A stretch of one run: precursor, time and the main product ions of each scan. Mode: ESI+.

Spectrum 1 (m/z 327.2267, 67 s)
strong (>30%): 159.0871 191.0198 199.0090 205.0528 231.0748 233.1467 235.0217 245.9278 255.1469 266.2092 283.1790 308.0848 311.1230 312.2719

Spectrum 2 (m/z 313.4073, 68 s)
strong (>30%): 108.9907 179.1209 195.0531 240.0758 267.2660 280.8969 285.1743 294.0944 295.2219 297.0433
medium (5-30%): 186.8659 218.9904 281.1223 296.0530

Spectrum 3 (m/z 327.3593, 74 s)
strong (>30%): 175.9905 187.1801 198.9563 200.1152 231.0279 239.2407 283.2719 295.0746 307.2094 314.2406
medium (5-30%): 199.0610 267.0836 296.2435 313.1312

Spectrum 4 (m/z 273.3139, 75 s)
strong (>30%): 203.0267 231.2924 255.0844
medium (5-30%): 121.0218 145.0726 200.0530 204.1156 212.1156 212.9906 220.9596 222.0222 224.8029 227.0846 253.1782

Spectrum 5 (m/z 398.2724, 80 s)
strong (>30%): 147.0840 177.0827 212.0412 228.1472 296.1470 310.1054 335.0705 338.1984 352.1810 378.3141 379.2690 380.9281 382.3843 392.4586

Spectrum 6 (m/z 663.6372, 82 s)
strong (>30%): 495.2414 551.2757 607.3526
medium (5-30%): 336.1186 382.1097 490.6779 496.2198 549.2622 551.4965 552.1744 552.3721 608.2703 608.4353 628.2094

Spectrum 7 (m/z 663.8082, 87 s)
strong (>30%): 495.2519 551.2738 552.3799 607.3163 608.3774
medium (5-30%): 327.1147 496.1134 496.3602 549.2141 590.9926 604.9597 615.9977 642.8368 654.1783

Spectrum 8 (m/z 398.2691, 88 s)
strong (>30%): 228.9288 254.0842 271.3033 283.2424 310.1168 323.0232 337.2178 339.3347 350.9652 366.9601 377.8040 378.2512 379.2567 381.2324

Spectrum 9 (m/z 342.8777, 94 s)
strong (>30%): 198.9711 325.0168 334.1469 338.8372
medium (5-30%): 199.9595 231.2100 243.0219 269.9907 274.9910 283.3342 285.3031 310.0218 311.2111 326.2941

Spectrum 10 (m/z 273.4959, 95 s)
strong (>30%): 177.0936 203.1258 220.9809 231.0778
medium (5-30%): 144.0576 175.0843 201.0220 202.1469 204.0067 221.2215 221.9908 254.9932 255.1595 256.2743

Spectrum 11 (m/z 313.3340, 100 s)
strong (>30%): 106.9527 109.1472 123.0478 125.1155 195.0218 200.0845 220.0533 251.0218 269.2094 295.0772
medium (5-30%): 197.1250 239.8667 252.0846 296.2675

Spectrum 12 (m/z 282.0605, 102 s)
strong (>30%): 163.1101 247.1421 265.1923
medium (5-30%): 128.0531 138.0532 149.1925 197.0218 199.9592 226.2572 245.1752 247.2785 248.2093 263.0645 266.1781

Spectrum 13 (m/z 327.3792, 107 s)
strong (>30%): 191.0946 198.9389 231.0340
medium (5-30%): 100.9903 131.0395 133.1273 159.2093 199.9459 230.2423 251.9595 267.0694 268.8339 296.2405 325.8659

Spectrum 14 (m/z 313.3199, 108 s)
strong (>30%): 178.1156 239.0159 254.0650 257.2855 265.7272 267.1968 275.2094 293.1467 294.1417 296.2985 299.1168
medium (5-30%): 109.1146 215.1465 289.1868

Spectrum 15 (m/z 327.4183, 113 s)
strong (>30%): 131.0335 198.9449 229.9702 230.9407 245.1158 260.7182 280.0219 295.0202 309.1433 325.3702
medium (5-30%): 169.0216 273.3345 283.1785 311.9279

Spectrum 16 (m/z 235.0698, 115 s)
strong (>30%): 117.1005 144.0194 146.9810 189.0901 191.0795 203.2443
medium (5-30%): 119.0526 133.0135 135.0536 142.9905 145.0850 159.0347 185.0532 202.0839

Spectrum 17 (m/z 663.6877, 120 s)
strong (>30%): 495.2982 551.3027 552.2705 607.3259
medium (5-30%): 336.0985 496.2060 536.9125 549.1010 569.8969 595.7097 608.3512 631.0846 636.8967 645.8345

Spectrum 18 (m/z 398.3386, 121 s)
strong (>30%): 155.0757 158.8656 256.0534 298.8760 308.0842 309.9400 312.2227 326.1782 350.9873 352.0583 364.2946 378.2092 379.2425 383.1186

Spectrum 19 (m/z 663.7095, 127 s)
strong (>30%): 551.3002 607.3228
medium (5-30%): 334.0984 495.2116 496.1934 549.2626 552.2135 553.2574 557.7136 608.3126 608.5547 642.7445 643.8952 645.0174

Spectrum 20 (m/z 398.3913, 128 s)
strong (>30%): 227.1158 273.8970 284.2230 310.1361 323.1512 330.7099 351.1781 364.3460 365.0871 368.1954 374.4265 380.2385 382.3467
medium (5-30%): 376.2139

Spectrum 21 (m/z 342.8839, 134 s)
strong (>30%): 124.1154 152.0842 214.9907 229.0844 231.0249 282.2800 287.2719 289.3341 310.8030 311.0843 323.1606 325.9689 327.1201 340.3655

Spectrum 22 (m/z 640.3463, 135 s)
strong (>30%): 196.0734 201.8574 379.6812 406.1469 414.8702 427.1180 450.0531 527.2413 537.1472 578.9607 587.8347 594.9482 603.1797 622.5849

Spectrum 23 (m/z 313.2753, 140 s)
strong (>30%): 135.1283 137.0846 169.8656 172.2242 188.2094 212.1449 217.1782 276.9280 288.9308 293.1988 294.3657 295.0821 297.3300 307.1154

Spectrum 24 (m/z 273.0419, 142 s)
strong (>30%): 176.9985 177.2120 203.0108 221.0442 229.0410 231.1853 255.0411
medium (5-30%): 131.0529 179.2091 201.0532 204.0681 227.1213 227.2770 244.1154

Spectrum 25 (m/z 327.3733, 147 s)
strong (>30%): 137.0165 197.9280 231.0694 303.0598 307.9619 308.9372 311.1241
medium (5-30%): 140.0845 190.9964 222.9280 229.8107 229.9750 266.3344 268.8968

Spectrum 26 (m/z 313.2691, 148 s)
strong (>30%): 181.9288 182.9755 225.0218 253.0845 257.1376 267.8661 283.9593 293.1783 295.1008 296.0531
medium (5-30%): 121.0844 151.1472 193.1156 294.8415

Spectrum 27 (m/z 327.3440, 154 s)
strong (>30%): 110.1153 121.1468 137.0528 179.1154 199.1159 213.1781 230.0751 231.0746 267.2717 283.3138 308.0992 309.1782 311.2248 313.0999

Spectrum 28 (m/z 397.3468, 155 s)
strong (>30%): 204.2511 209.8732 210.0897 307.9842 308.2446 309.2072 315.8710 334.0479 352.7717 363.3435 378.2970
medium (5-30%): 245.0843 271.1173 294.7406

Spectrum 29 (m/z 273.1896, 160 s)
strong (>30%): 203.0419 221.0144
medium (5-30%): 172.9900 177.0930 196.9907 199.1158 209.0221 211.0213 221.9279 228.1467 229.9905 231.1023 241.9589 255.1638

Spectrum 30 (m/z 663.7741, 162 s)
strong (>30%): 496.2441 551.1862 551.3779 552.2670 607.2408
medium (5-30%): 336.1214 495.2695 497.2761 549.2322 553.2207 606.3139 607.4182 607.8838 608.3386

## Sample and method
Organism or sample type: Fungi
Mass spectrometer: amaZon X
Preparation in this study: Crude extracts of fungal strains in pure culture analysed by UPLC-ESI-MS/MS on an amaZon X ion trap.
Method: UPLC-ESI-MS/MS, amaZon X
Setting: root endosphere isolate
Material: crude extract of pure fungal culture
Project: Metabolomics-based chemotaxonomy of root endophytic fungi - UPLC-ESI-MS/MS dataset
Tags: Endophytes, Fungi
Repository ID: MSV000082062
